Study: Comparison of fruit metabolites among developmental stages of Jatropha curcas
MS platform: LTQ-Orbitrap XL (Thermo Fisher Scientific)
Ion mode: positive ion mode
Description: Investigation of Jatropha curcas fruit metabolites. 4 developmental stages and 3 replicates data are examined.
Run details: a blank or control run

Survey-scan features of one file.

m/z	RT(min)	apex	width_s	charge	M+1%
556.942	36.73	2.2e4	26	-	-
365.193	36.73	1.7e4	24	-	-
210.185	36.76	5.4e4	14	-	-
130.159	36.76	1.8e4	31	-	-
413.233	36.79	4.8e4	162	-	-
1347.420	36.79	4.8e4	24	-	-
253.202	36.82	2.3e4	12	-	-
1352.762	36.82	1.7e4	17	-	-
188.756	36.82	1.7e4	19	-	-
348.202	36.84	6.1e4	14	-	-
253.118	36.84	6.0e4	12	-	-
253.056	36.84	5.9e4	11	-	-
253.051	36.84	5.4e4	12	2	37
253.045	36.84	5.3e4	11	-	-
253.124	36.84	4.6e4	11	-	-
254.076	36.84	3.8e4	14	-	-
198.944	36.84	3.6e4	22	-	-
188.720	36.84	2.7e4	19	-	-
188.738	36.84	2.6e4	31	-	-
188.735	36.84	2.5e4	40	-	-
188.724	36.84	2.4e4	33	-	-
307.990	36.84	2.2e4	31	-	-
393.207	36.84	2.1e4	42	-	-
188.742	36.84	2.1e4	44	-	-
188.745	36.84	2.1e4	33	-	-
861.360	36.88	5.4e4	17	1	69
252.154	36.88	4.1e4	12	-	-
254.023	36.88	3.8e4	12	-	-
275.068	36.88	2.6e4	12	-	-
223.069	36.88	2.5e4	16	-	-
188.731	36.88	2.4e4	35	-	-
253.495	36.88	2.4e4	12	-	-
188.726	36.88	2.3e4	35	-	-
351.193	36.88	2.0e4	62	-	-
116.143	36.88	1.9e4	129	-	-
188.706	36.88	1.8e4	19	-	-
367.264	36.88	1.7e4	39	-	-
252.677	36.88	1.7e4	7	-	-
385.274	36.90	4.7e4	19	-	-
527.147	36.90	4.2e4	12	-	-
198.941	36.90	3.2e4	14	-	-
188.729	36.90	2.4e4	76	-	-
578.050	36.90	2.2e4	17	-	-
427.191	36.90	2.2e4	79	-	-
577.978	36.90	1.9e4	17	-	-
188.714	36.90	1.8e4	128	-	-
309.987	36.90	1.8e4	38	-	-
413.212	36.93	5.3e4	93	-	-
253.119	36.93	4.2e4	9	-	-
253.026	36.93	3.0e4	12	-	-
253.155	36.93	2.2e4	12	-	-
188.716	36.93	2.1e4	46	-	-
611.340	36.93	1.8e4	17	-	-
188.739	36.93	1.8e4	516	-	-
188.718	36.93	1.8e4	392	-	-
211.206	36.93	1.6e4	9	-	-
1346.418	36.96	4.6e4	57	3	145
1010.566	36.96	3.6e4	45	-	-
429.207	36.96	3.5e4	35	-	-
253.144	36.96	2.8e4	11	-	-
1347.754	36.96	2.6e4	54	-	-
578.009	36.99	1.8e4	12	-	-
345.246	37.02	6.8e4	21	-	-
1341.420	37.02	4.3e4	28	1	51
1010.315	37.02	3.6e4	48	-	-
282.021	37.02	2.1e4	165	-	-
467.276	37.02	1.7e4	39	-	-
1341.086	37.05	5.3e4	21	1	62
392.285	37.05	3.9e4	141	-	-
1341.754	37.05	3.5e4	32	-	-
353.211	37.05	2.7e4	95	-	-
810.382	37.05	1.9e4	10	-	-
535.605	37.05	1.8e4	34	-	-
235.172	37.10	2.5e4	10	-	-
393.186	37.10	2.3e4	152	-	-
179.064	37.10	2.1e4	102	-	-
302.269	37.10	2.0e4	10	-	-
429.240	37.10	1.8e4	110	-	-
151.097	37.10	1.8e4	86	-	-
349.177	37.10	1.7e4	46	-	-
789.610	37.10	1.7e4	26	-	-
367.209	37.10	1.7e4	28	-	-
1006.066	37.10	1.7e4	14	-	-
990.549	37.10	1.7e4	19	-	-
325.105	37.13	6.5e4	14	-	-
318.191	37.13	4.6e4	14	-	-
235.169	37.13	3.9e4	57	-	-
1340.752	37.13	2.0e4	23	-	-
272.222	37.13	1.8e4	43	-	-
272.212	37.16	3.4e4	33	-	-
316.285	37.16	3.1e4	11	-	-
343.257	37.16	2.2e4	50	-	-
258.206	37.16	2.1e4	25	-	-
553.930	37.16	2.0e4	45	-	-
273.206	37.16	1.8e4	7	-	-
376.027	37.16	1.7e4	77	-	-
1080.886	37.16	1.6e4	13	-	-
223.169	37.19	2.5e4	82	-	-
212.631	37.19	2.1e4	25	-	-
835.410	37.19	2.1e4	80	-	-
251.185	37.19	1.8e4	62	-	-
469.354	37.22	3.4e4	173	-	-
201.008	37.22	3.2e4	42	-	-
255.159	37.22	2.8e4	14	-	-
193.143	37.22	2.2e4	16	-	-
310.016	37.22	2.2e4	36	-	-
379.287	37.22	1.8e4	59	-	-
349.198	37.22	1.8e4	26	-	-
406.335	37.22	1.7e4	39	-	-
329.214	37.22	1.7e4	21	-	-
235.170	37.25	2.8e4	16	-	-
1006.317	37.25	1.7e4	13	-	-
235.191	37.25	1.7e4	21	-	-
287.222	37.28	2.0e4	24	-	-
271.227	37.31	1.7e4	30	-	-
235.176	37.34	4.6e4	11	-	-
286.238	37.34	1.8e4	111	-	-
396.226	37.37	6.6e4	37	-	-
534.936	37.37	5.1e4	13	-	-
197.154	37.37	2.5e4	13	-	-
251.212	37.37	2.2e4	34	-	-
159.084	37.37	1.8e4	7	-	-
718.392	37.40	3.5e4	24	-	-
418.298	37.40	3.2e4	27	-	-
345.272	37.40	3.1e4	43	-	-
249.200	37.40	1.9e4	44	-	-
249.211	37.40	1.9e4	27	-	-
556.607	37.43	4.1e4	7	-	-
810.882	37.43	1.6e4	50	-	-
343.302	37.46	1.8e4	39	-	-
169.159	37.49	3.8e4	20	-	-
257.175	37.52	2.3e4	43	-	-
702.397	37.55	7.1e4	16	1	34
272.258	37.55	3.2e4	18	-	-
356.279	37.55	2.4e4	34	-	-
217.180	37.55	1.8e4	18	-	-
130.159	37.55	1.7e4	278	-	-
239.200	37.58	3.7e4	29	-	-
360.274	37.58	2.1e4	149	-	-
345.227	37.58	2.1e4	18	-	-
318.227	37.58	2.0e4	32	-	-
265.252	37.58	1.8e4	144	-	-
409.332	37.58	1.7e4	38	-	-
113.964	37.58	1.7e4	64	-	-
348.256	37.61	3.6e4	55	-	-
155.143	37.61	2.5e4	25	-	-
1080.553	37.61	1.7e4	27	-	-
369.186	37.61	1.6e4	41	-	-
523.358	37.64	3.8e4	38	-	-
311.185	37.64	2.2e4	11	-	-
380.231	37.64	1.9e4	71	-	-
358.295	37.64	1.8e4	27	-	-
359.225	37.64	1.8e4	25	-	-
335.258	37.67	3.3e4	59	-	-
556.941	37.67	2.8e4	31	-	-
201.185	37.67	1.8e4	56	-	-
577.526	37.67	1.8e4	22	-	-
577.501	37.67	1.7e4	11	-	-
286.310	37.70	6.0e4	14	-	-
509.287	37.70	4.1e4	34	-	-
235.175	37.73	6.0e4	13	-	-
309.261	37.73	1.6e4	27	-	-
329.214	37.73	1.6e4	23	-	-
311.258	37.76	4.9e4	34	-	-
500.298	37.76	4.8e4	31	-	-
296.230	37.76	4.0e4	27	-	-
464.277	37.76	3.2e4	91	-	-
137.132	37.76	2.6e4	25	-	-
552.355	37.76	2.2e4	56	-	-
115.075	37.76	2.1e4	25	-	-
521.228	37.76	1.8e4	18	-	-
188.727	37.76	1.8e4	327	-	-
753.476	37.76	1.7e4	20	-	-
505.254	37.79	3.9e4	27	-	-
348.274	37.79	2.9e4	14	-	-
134.063	37.79	2.4e4	45	-	-
989.542	37.79	2.1e4	18	-	-
491.277	37.79	2.0e4	29	-	-
826.410	37.79	1.6e4	15	-	-
278.232	37.82	6.4e4	14	-	-
287.204	37.82	5.7e4	34	1	24
535.270	37.82	4.5e4	22	-	-
283.190	37.82	3.1e4	68	-	-
197.154	37.82	2.3e4	23	-	-
406.335	37.82	1.8e4	96	-	-
285.146	37.85	4.5e4	14	-	-
535.604	37.85	2.0e4	55	3	67
259.190	37.85	1.8e4	52	-	-
341.243	37.85	1.7e4	50	-	-
364.269	37.89	6.3e4	228	-	-
345.273	37.89	3.5e4	31	-	-
300.217	37.89	2.2e4	46	-	-
287.086	37.89	2.0e4	16	-	-
570.826	37.89	1.9e4	45	-	-
378.303	37.91	3.3e4	163	-	-
448.254	37.91	1.9e4	50	-	-
626.279	37.91	1.8e4	16	-	-
287.222	37.91	1.6e4	20	-	-
541.949	37.94	2.8e4	89	-	-
235.192	37.94	2.1e4	39	-	-
